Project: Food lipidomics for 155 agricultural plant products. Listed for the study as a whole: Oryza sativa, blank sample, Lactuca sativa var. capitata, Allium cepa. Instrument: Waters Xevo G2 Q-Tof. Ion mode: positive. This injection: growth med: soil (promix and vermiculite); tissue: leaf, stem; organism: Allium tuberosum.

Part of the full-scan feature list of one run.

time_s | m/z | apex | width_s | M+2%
701 | 207.163 | 2.8e2 | 3 | -
701 | 1111.807 | 4.2e2 | 3 | -
701 | 1114.851 | 4.6e2 | 2 | -
701 | 758.556 | 3.6e2 | 3 | -
701 | 774.825 | 2.7e2 | 1 | -
701 | 1202.872 | 2.5e2 | 3 | -
701 | 111.093 | 5.9e2 | 1 | -
701 | 690.516 | 3.5e2 | 3 | -
701 | 782.571 | 2.9e2 | 3 | -
701 | 697.481 | 2.5e2 | 1 | -
702 | 1111.837 | 7.8e2 | 2 | -
702 | 714.521 | 5.0e2 | 2 | -
702 | 691.507 | 3.1e2 | 4 | -
702 | 1025.982 | 8.0e2 | 4 | -
702 | 688.492 | 4.3e2 | 3 | -
702 | 774.812 | 3.3e2 | 1 | -
702 | 129.106 | 3.2e2 | 3 | -
703 | 1066.005 | 5.3e2 | 9 | -
703 | 894.528 | 4.8e2 | 1 | -
703 | 1036.965 | 4.6e2 | 1 | -
703 | 536.432 | 4.7e2 | 4 | -
703 | 774.803 | 4.1e2 | 3 | -
703 | 985.944 | 4.1e2 | 2 | -
703 | 1140.047 | 2.6e2 | 2 | -
703 | 758.582 | 3.7e2 | 3 | -
703 | 872.564 | 3.5e2 | 5 | -
703 | 1113.836 | 8.9e2 | 4 | -
703 | 1112.823 | 7.0e2 | 4 | -
703 | 695.454 | 4.5e2 | 1 | -
703 | 984.966 | 3.1e2 | 3 | -
703 | 872.589 | 2.6e2 | 1 | -
704 | 241.208 | 7.0e2 | 2 | -
704 | 749.691 | 4.0e2 | 5 | -
704 | 207.159 | 3.0e2 | 3 | -
704 | 782.558 | 2.9e2 | 3 | -
704 | 1027.933 | 3.8e2 | 2 | -
704 | 1065.968 | 4.2e2 | 3 | -
705 | 1063.979 | 1.4e3 | 2 | -
705 | 690.504 | 6.4e2 | 5 | -
705 | 1049.973 | 4.6e2 | 3 | -
